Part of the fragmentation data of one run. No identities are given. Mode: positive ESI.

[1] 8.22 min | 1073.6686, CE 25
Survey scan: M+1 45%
301.8242	7
568.1844	7
870.5886	62
1073.6686	999

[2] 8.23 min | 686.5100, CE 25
86.0968	34
184.0729	999
545.4559	30
686.5146	65

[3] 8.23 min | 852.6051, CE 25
86.0968	102
104.1071	27
146.9816	130
184.0730	999
185.0766	22
305.9798	143
575.5022	453
647.4996	28
669.4838	339
793.4744	131
852.5952	119

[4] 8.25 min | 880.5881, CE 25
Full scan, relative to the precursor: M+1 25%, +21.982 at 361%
81.0704	32
86.0969	59
95.0858	47
121.1011	30
184.0730	947
237.2217	35
265.2529	30
283.0184	250
286.9898	197
287.9933	33
339.2880	31
575.5025	999
621.4826	63
793.4621	30

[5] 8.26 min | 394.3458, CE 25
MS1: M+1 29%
394.3457	999

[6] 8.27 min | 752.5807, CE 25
81.0704	21
86.0968	278
146.9815	988
184.0730	289
237.2206	38
439.2219	60
547.4709	344
569.4528	999
693.4451	619

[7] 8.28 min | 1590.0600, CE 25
86.0968	62
146.9816	62
184.0730	999
185.0764	68
301.8482	26
569.4533	30
570.4587	20
704.5219	101
705.5271	81
726.5038	32
752.5209	33

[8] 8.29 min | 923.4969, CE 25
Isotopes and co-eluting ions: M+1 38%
298.9908	255
316.9941	55
339.2224	34
339.2892	224
343.1940	378
361.2728	40
399.2195	68
457.2010	30
475.2123	159
479.1857	98
567.2000	42
637.2661	32
779.4514	40
923.4948	999

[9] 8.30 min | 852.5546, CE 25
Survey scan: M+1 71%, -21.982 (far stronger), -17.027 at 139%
81.0703	25
86.0968	162
95.0857	21
104.1073	38
124.9998	20
146.9815	200
184.0730	999
185.0763	29
301.8160	26
305.9799	270
575.5024	330
647.5040	57
669.4839	648
793.4762	256

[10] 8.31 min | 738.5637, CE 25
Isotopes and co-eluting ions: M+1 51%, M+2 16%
86.0968	30
184.0730	999
738.5587	87

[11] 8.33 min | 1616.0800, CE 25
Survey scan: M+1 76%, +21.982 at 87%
86.0968	44
146.9812	23
184.0729	999
185.0767	62
730.5375	127
731.5406	102
752.5182	30

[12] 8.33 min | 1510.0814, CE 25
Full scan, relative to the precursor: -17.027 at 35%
86.0968	38
184.0730	999
198.0888	20
730.5371	109
780.5526	111
1510.0819	30

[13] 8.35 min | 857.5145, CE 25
86.0968	44
184.0729	999
185.0763	106
207.9979	62
283.0183	427
575.5013	70
597.4855	34
672.5032	26

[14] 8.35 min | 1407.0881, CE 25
86.0969	35
184.0730	999
677.5589	56
730.5369	100
1407.1022	26

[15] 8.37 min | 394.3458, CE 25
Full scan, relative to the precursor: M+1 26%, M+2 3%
394.3458	999

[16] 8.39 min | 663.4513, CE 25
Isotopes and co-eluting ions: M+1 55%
95.0857	21
184.0730	450
185.0764	74
383.1400	28
439.2026	203
495.2650	999
521.4557	31
522.4592	368
551.3275	719
607.3898	453

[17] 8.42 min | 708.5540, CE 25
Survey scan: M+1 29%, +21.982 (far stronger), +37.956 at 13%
86.0968	28
184.0728	999
708.5530	103

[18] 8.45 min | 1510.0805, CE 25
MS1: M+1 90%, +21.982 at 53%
86.0968	84
146.9814	54
184.0729	999
198.0886	33
528.4730	35
652.4658	39
653.4711	26
711.5413	40
712.5421	30
730.5369	102
752.5180	40
753.5222	44
780.5522	100
1510.0742	37

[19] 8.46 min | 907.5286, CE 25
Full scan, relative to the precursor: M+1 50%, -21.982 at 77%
81.0703	22
86.0969	46
95.0854	25
184.0730	835
185.0765	91
265.0071	36
283.0183	999
339.2884	61
601.5169	35
602.5217	183
625.5167	97
647.4997	311
665.5084	24
907.5234	270

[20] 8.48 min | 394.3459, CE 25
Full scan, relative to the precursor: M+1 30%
301.8301	8
394.3459	999

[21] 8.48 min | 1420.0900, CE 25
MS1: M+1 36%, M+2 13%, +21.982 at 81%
86.0968	34
184.0728	999
185.0765	72
689.5581	27
690.5617	25
730.5364	45
731.5403	46
1420.0876	23

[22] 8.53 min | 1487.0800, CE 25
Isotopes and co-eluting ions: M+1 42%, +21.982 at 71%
86.0968	48
184.0729	999
185.0764	66
198.0885	20
730.5369	52
731.5402	47
756.5522	54
757.5552	56
1487.0818	32

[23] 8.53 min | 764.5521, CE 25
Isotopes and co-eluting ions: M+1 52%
86.0968	42
184.0728	999
575.5026	25
581.4522	27
764.5603	69

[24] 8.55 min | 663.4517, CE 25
86.0967	25
184.0728	999
185.0764	175
439.2019	41
495.2648	202
522.4586	61
551.3268	145
607.3898	90

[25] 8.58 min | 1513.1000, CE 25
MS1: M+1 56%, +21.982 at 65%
86.0968	60
146.9813	29
184.0729	999
185.0765	78
198.0891	22
756.5526	106
757.5551	101
1513.0952	40

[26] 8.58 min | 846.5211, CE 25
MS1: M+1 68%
86.0967	223
146.9814	478
184.0730	300
264.2679	112
265.2718	95
266.2757	44
301.8295	120
340.9473	53
573.4854	159
576.2153	32
595.4680	736
719.4600	486
778.5352	999
787.4611	75

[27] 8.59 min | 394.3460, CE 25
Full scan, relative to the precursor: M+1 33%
301.8438	8
394.3471	999

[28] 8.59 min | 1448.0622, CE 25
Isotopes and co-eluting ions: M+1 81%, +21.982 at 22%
86.0968	36
184.0730	999
692.5214	108
756.5524	112
1448.0664	47

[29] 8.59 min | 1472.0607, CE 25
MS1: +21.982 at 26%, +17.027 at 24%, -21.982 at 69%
86.0968	58
146.9815	40
184.0729	999
198.0886	28
692.5213	93
715.5071	22
780.5505	111
1472.0669	41

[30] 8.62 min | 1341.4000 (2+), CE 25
183.1489	584
211.1438	851
310.2119	999
315.1810	442
373.2801	579
381.2485	561
438.2687	424
537.3359	667
559.3588	548
636.4082	455
650.4218	497
763.5065	690
862.5765	414
933.6127	496

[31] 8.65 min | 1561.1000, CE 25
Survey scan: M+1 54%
86.0968	53
146.9815	21
184.0729	999
185.0765	59
198.0887	25
780.5513	108
781.5545	107
1561.0979	23

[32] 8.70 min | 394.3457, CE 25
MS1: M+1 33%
301.8292	7
394.3467	999

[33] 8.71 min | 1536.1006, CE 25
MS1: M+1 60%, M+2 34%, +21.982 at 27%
86.0968	57
146.9815	25
184.0729	999
198.0883	23
730.5370	41
756.5522	66
780.5505	71
806.5677	47
1536.0963	35

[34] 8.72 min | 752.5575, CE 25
86.0968	275
146.9815	744
184.0729	931
439.2219	29
547.4711	248
569.4528	999
693.4449	567

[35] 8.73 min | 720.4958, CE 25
86.0968	31
184.0729	999
185.0765	232
186.0775	80

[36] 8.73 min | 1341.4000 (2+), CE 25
183.1489	502
211.1436	884
310.2117	999
315.1814	459
373.2803	534
381.2486	595
438.2690	448
537.3361	699
559.3590	699
636.4071	452
650.4213	518
763.5067	730
862.5745	460
933.6129	535

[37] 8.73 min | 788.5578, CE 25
86.0968	40
95.0858	22
184.0729	999
603.5249	21
647.5018	240
745.4750	32
788.5466	61

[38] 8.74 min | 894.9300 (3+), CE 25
86.0968	848
129.1024	276
184.0732	346
199.1807	241
227.1753	140
245.1843	216
283.0184	830
315.1811	190
367.3215	145
589.5174	999
590.5222	153
630.4031	140
635.4973	306
722.9698	141

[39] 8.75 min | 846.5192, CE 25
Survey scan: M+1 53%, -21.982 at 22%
86.0968	278
146.9815	392
162.9552	133
164.9532	63
184.0728	283
283.0182	58
301.8183	42
573.4855	129
595.4685	647
663.4703	43
719.4604	491
778.5334	999
787.4531	217
846.5202	178

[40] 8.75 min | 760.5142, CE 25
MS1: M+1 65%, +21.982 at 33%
86.0967	47
95.0857	23
120.9660	22
146.9816	35
164.0079	55
184.0729	999
185.0764	93
186.0775	96
187.0806	21
575.5023	319
619.4672	106
701.4471	34
717.4447	36

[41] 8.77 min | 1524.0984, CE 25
86.0968	45
184.0729	999
198.0885	23
718.5366	116
806.5674	120
1524.0962	35

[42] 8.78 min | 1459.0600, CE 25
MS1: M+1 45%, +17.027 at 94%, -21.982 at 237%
86.0968	289
146.9815	568
184.0730	244
198.0885	93
535.4709	148
536.4744	84
557.4529	519
558.4636	379
681.4450	457
682.4645	522
732.5524	29
740.5185	999
741.5291	959
1459.0598	117

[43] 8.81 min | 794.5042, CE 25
86.0967	64
162.9553	81
184.0728	999
313.2729	28
339.2884	26
609.5227	24
735.4343	90
794.5116	69

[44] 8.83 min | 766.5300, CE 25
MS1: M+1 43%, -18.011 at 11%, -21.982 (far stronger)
86.0968	330
95.0856	39
146.9814	997
184.0730	918
185.0766	97
186.0771	42
266.2837	37
313.2736	48
339.2891	44
364.2603	96
561.4869	309
583.4683	999
707.4609	628
766.5358	756

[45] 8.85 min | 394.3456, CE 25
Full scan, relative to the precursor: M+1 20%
301.8283	5
394.3458	999

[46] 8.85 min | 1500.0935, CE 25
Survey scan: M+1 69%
86.0968	45
184.0729	999
718.5370	44
744.5515	51
756.5522	56
782.5680	44
1500.0946	37

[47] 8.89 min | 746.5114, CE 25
86.0968	29
184.0729	999
185.0765	253
186.0775	105
385.2730	30

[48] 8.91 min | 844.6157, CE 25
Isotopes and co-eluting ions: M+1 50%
85.0288	20
86.0968	30
184.0729	440
252.2681	102
256.2631	28
264.2679	999
282.2785	96
490.4981	36
502.4974	136
504.5131	72
520.5078	182
785.4481	20
844.6144	267

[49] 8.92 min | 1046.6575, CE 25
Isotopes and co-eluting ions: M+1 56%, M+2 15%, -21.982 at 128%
884.6046	103
1046.6565	999

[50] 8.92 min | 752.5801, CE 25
86.0968	106
146.9815	215
184.0729	999
547.4713	77
569.4527	325
693.4448	175

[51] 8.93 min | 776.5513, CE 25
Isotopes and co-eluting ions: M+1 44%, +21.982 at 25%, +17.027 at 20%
86.0968	39
184.0728	999
339.2892	28
340.2922	26
635.5022	185

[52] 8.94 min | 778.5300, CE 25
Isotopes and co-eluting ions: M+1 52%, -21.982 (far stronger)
86.0968	93
104.1071	24
146.9815	172
184.0729	999
185.0765	110
573.4869	47
595.4684	276
719.4606	141

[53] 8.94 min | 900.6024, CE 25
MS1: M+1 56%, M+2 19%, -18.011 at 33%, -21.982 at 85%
738.5466	8
900.5991	999

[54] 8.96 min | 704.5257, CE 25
86.0968	26
184.0729	999
185.0766	130

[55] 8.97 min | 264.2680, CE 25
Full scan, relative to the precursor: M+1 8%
82.0655	15
264.2679	999

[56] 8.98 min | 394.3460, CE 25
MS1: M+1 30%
195.1222	6
394.3459	999

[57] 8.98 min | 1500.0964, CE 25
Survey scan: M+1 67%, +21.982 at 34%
86.0968	50
146.9814	21
184.0729	999
198.0882	23
542.4905	24
666.4824	30
718.5376	31
725.5561	29
740.5194	22
744.5521	72
756.5515	68
782.5742	31
1500.0884	40

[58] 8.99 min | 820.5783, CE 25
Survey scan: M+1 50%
86.0968	43
184.0729	999
339.2888	172
761.4504	21

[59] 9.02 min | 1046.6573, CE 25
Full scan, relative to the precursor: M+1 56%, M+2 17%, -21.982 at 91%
884.6047	97
1046.6572	999

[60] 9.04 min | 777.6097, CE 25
86.0968	34
184.0729	999
185.0765	81
636.5066	21

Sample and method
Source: Homo sapiens
Acquired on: ABI Sciex 6600 TripleTOF
Study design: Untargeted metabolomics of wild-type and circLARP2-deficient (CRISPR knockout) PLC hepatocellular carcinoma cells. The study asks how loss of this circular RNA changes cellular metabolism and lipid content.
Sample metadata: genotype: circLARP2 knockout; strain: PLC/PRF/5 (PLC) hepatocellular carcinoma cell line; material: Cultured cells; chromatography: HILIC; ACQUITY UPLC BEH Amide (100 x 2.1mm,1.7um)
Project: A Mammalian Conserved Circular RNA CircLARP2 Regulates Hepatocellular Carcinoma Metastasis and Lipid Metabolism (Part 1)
